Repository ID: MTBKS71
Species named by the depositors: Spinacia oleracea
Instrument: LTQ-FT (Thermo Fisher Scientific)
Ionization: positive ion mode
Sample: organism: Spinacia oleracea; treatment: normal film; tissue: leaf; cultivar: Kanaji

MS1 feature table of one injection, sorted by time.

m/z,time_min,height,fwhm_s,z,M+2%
982.364,20.76,1.2e4,13,3,-
649.235,20.76,7.9e3,12,-,-
1141.329,20.79,2.4e4,12,-,-
691.023,20.79,1.8e4,26,-,-
502.567,20.79,1.2e4,28,-,-
717.228,20.83,1.6e4,8,-,-
734.255,20.83,1.4e4,8,-,-
924.472,20.83,1.0e4,6,-,-
1047.737,20.83,9.0e3,14,-,-
924.413,20.83,8.0e3,8,-,-
981.814,20.83,7.1e3,10,2,-
982.062,20.86,2.4e4,10,-,-
1047.269,20.86,1.5e4,8,3,-
1047.469,20.86,1.5e4,14,-,-
591.172,20.86,1.4e4,10,-,-
1122.000,20.86,1.3e4,12,-,-
924.350,20.86,1.2e4,14,-,-
980.277,20.86,1.1e4,10,-,-
1122.357,20.86,1.1e4,14,-,-
982.128,20.86,9.7e3,6,-,-
1047.201,20.86,8.7e3,18,-,-
614.212,20.86,8.3e3,18,-,-
1122.076,20.86,8.1e3,12,-,-
1047.337,20.86,8.0e3,10,-,-
872.943,20.86,7.9e3,18,-,-
1047.806,20.86,7.0e3,12,-,-
833.237,20.90,2.5e4,10,1,-
445.135,20.90,1.4e4,10,-,-
982.003,20.90,1.1e4,16,-,-
963.695,20.90,1.1e4,10,3,-
1122.426,20.90,1.1e4,10,-,-
413.109,20.90,1.0e4,10,-,-
308.001,20.90,8.5e3,23,-,-
266.233,20.90,7.9e3,18,-,-
642.241,20.93,2.1e4,10,-,-
786.284,20.93,1.4e4,12,-,-
950.332,20.93,8.8e3,12,-,-
621.204,20.93,6.8e3,8,-,-
394.874,20.96,1.1e4,26,-,-
502.560,20.96,1.0e4,22,-,-
1001.045,20.96,8.6e3,16,-,-
691.016,21.00,1.8e4,14,-,-
614.241,21.00,1.7e4,22,-,-
789.730,21.00,1.3e4,20,-,-
921.351,21.00,1.1e4,20,-,-
460.684,21.00,1.0e4,20,-,-
1382.005,21.00,9.7e3,25,-,-
368.549,21.00,7.0e3,14,-,-
484.186,21.03,2.0e4,10,-,-
591.172,21.03,1.2e4,10,-,-
656.220,21.03,1.1e4,18,-,-
541.282,21.03,9.9e3,82,-,-
982.066,21.03,9.9e3,18,-,-
236.184,21.06,1.9e4,16,-,-
1201.387,21.06,1.6e4,6,-,-
519.245,21.06,1.5e4,10,1,-
381.036,21.06,8.0e3,30,-,-
614.267,21.09,1.5e4,14,-,-
958.444,21.09,1.4e4,10,2,-
995.269,21.09,1.4e4,10,-,-
368.564,21.09,6.9e3,28,-,-
769.278,21.13,2.7e4,10,1,-
889.229,21.13,1.9e4,8,-,-
691.053,21.13,1.6e4,10,-,-
789.773,21.13,1.5e4,14,-,-
460.707,21.13,9.6e3,18,-,-
974.430,21.16,2.5e4,8,-,-
974.179,21.16,1.9e4,8,2,-
593.246,21.16,1.5e4,8,-,-
719.218,21.16,8.5e3,10,-,-
340.630,21.16,6.9e3,8,-,-
1165.531,21.19,1.4e4,12,1,-
394.881,21.19,1.2e4,14,-,-
368.555,21.19,8.6e3,12,-,-
493.193,21.23,2.4e4,8,-,-
467.622,21.23,1.6e4,6,-,-
483.208,21.26,1.4e4,8,-,-
873.267,21.26,7.8e3,6,-,-
502.562,21.30,1.1e4,8,-,-
425.246,21.30,1.1e4,20,-,-
249.206,21.30,6.9e3,40,-,-
1003.406,21.33,2.2e4,6,-,-
691.059,21.33,1.1e4,10,-,-
614.275,21.33,1.1e4,8,-,-
818.916,21.33,9.9e3,16,-,-
502.592,21.33,7.3e3,12,-,-
656.220,21.36,1.5e4,10,-,-
591.172,21.36,1.1e4,10,-,-
509.094,21.36,1.1e4,12,-,-
552.851,21.36,9.1e3,18,-,-
266.233,21.36,8.4e3,28,-,-
666.262,21.40,2.3e4,12,1,-
631.225,21.40,2.2e4,8,-,-
425.093,21.40,2.2e4,12,-,-
614.264,21.40,1.8e4,8,-,-
923.248,21.40,1.6e4,8,-,-
425.263,21.40,1.1e4,24,-,-
711.360,21.40,9.5e3,8,-,-
857.347,21.40,8.7e3,8,-,-
1140.659,21.40,7.1e3,36,-,-
765.226,21.43,2.3e4,8,-,-
501.161,21.43,2.1e4,10,-,-
699.179,21.43,1.9e4,10,-,-
655.200,21.43,1.6e4,8,1,-
1135.520,21.43,1.2e4,10,1,-
218.102,21.43,8.1e3,10,-,-
812.422,21.43,7.0e3,47,-,-
599.199,21.46,2.1e4,8,-,-
691.016,21.46,1.8e4,24,-,-
614.240,21.46,1.5e4,22,-,-
552.814,21.46,1.4e4,16,-,-
614.227,21.49,1.7e4,10,-,-
1035.522,21.49,1.6e4,8,2,-
552.805,21.49,1.3e4,14,-,-
789.714,21.49,1.3e4,10,-,-
502.559,21.49,9.5e3,12,-,-
803.206,21.49,8.5e3,14,-,-
394.866,21.49,7.4e3,20,-,-
552.830,21.53,1.8e4,18,-,-
1059.495,21.53,1.5e4,10,-,-
919.461,21.53,7.2e3,10,-,-
345.521,21.53,6.9e3,23,-,-
1009.286,21.56,2.1e4,10,1,-
350.117,21.56,1.9e4,38,-,-
627.157,21.56,1.9e4,8,-,-
1123.683,21.56,1.3e4,70,-,-
656.220,21.56,1.2e4,12,-,-
1110.431,21.56,9.9e3,14,-,-
1139.657,21.56,9.4e3,46,-,-
542.209,21.60,1.9e4,10,-,-
525.182,21.63,2.6e4,8,-,-
839.337,21.63,1.5e4,6,1,-
641.173,21.66,2.3e4,8,-,-
381.036,21.66,1.1e4,27,-,-
994.438,21.69,2.5e4,8,2,-
350.117,21.69,1.7e4,8,-,-
701.195,21.69,1.6e4,8,-,-
994.189,21.69,1.5e4,7,-,-
897.662,21.69,1.3e4,7,-,-
308.001,21.69,9.8e3,38,-,-
552.832,21.72,1.5e4,15,-,-
872.286,21.76,1.9e4,13,-,-
789.750,21.76,1.7e4,33,-,-
1382.027,21.76,1.6e4,23,-,-
552.824,21.76,1.5e4,15,-,-
460.690,21.76,1.4e4,17,-,-
394.878,21.76,1.4e4,11,-,-
425.256,21.76,1.3e4,43,-,-
921.369,21.76,1.3e4,41,-,-
425.259,21.76,1.2e4,55,-,-
1105.635,21.76,1.2e4,39,-,-
368.559,21.76,1.1e4,34,-,-
460.697,21.76,1.0e4,37,-,-
368.553,21.76,9.8e3,19,-,-
552.837,21.79,1.5e4,5,-,-
502.569,21.79,1.3e4,18,-,-
394.888,21.79,1.2e4,22,-,-
1145.508,21.79,1.0e4,15,2,-
266.233,21.79,8.1e3,27,-,-
269.797,21.79,6.9e3,28,-,-
614.276,21.81,2.7e4,13,-,-
1279.463,21.81,2.5e4,11,1,27
789.777,21.81,2.3e4,13,-,-
236.184,21.81,2.1e4,30,-,-
336.098,21.81,2.1e4,7,-,-
347.077,21.81,2.0e4,9,-,-
167.798,21.81,1.8e4,7,-,-
425.264,21.81,1.4e4,45,-,-
693.166,21.81,1.2e4,11,-,-
368.564,21.81,9.7e3,15,-,-
709.140,21.81,9.0e3,15,-,-
249.206,21.81,8.5e3,24,-,-
167.799,21.81,8.2e3,7,-,-
1125.975,21.84,2.8e4,7,2,-
552.851,21.84,2.4e4,11,-,-
1126.226,21.84,2.4e4,7,2,-
1105.663,21.84,2.1e4,29,-,-
921.392,21.84,1.9e4,15,-,-
1382.064,21.84,1.9e4,11,-,-
394.896,21.84,1.9e4,13,-,-
502.593,21.84,1.7e4,15,-,-
425.271,21.84,1.7e4,11,-,-
460.709,21.84,1.5e4,11,-,-
368.569,21.84,1.3e4,11,-,-
345.533,21.84,7.3e3,23,-,-
691.044,21.87,2.6e4,22,-,-
552.842,21.87,2.1e4,37,-,-
789.762,21.87,2.1e4,55,-,-
425.094,21.87,2.1e4,7,-,-
502.582,21.87,1.4e4,69,-,-
394.887,21.87,1.4e4,30,-,-
610.274,21.87,1.2e4,5,-,-
368.560,21.87,9.7e3,61,-,-
431.192,21.87,6.9e3,9,-,-
378.030,21.87,6.9e3,29,-,-
216.416,21.90,2.0e4,7,-,-
1257.513,21.90,2.0e4,7,1,-
687.192,21.90,2.0e4,7,-,-
671.218,21.90,1.5e4,13,1,-
1134.536,21.90,1.0e4,7,2,-
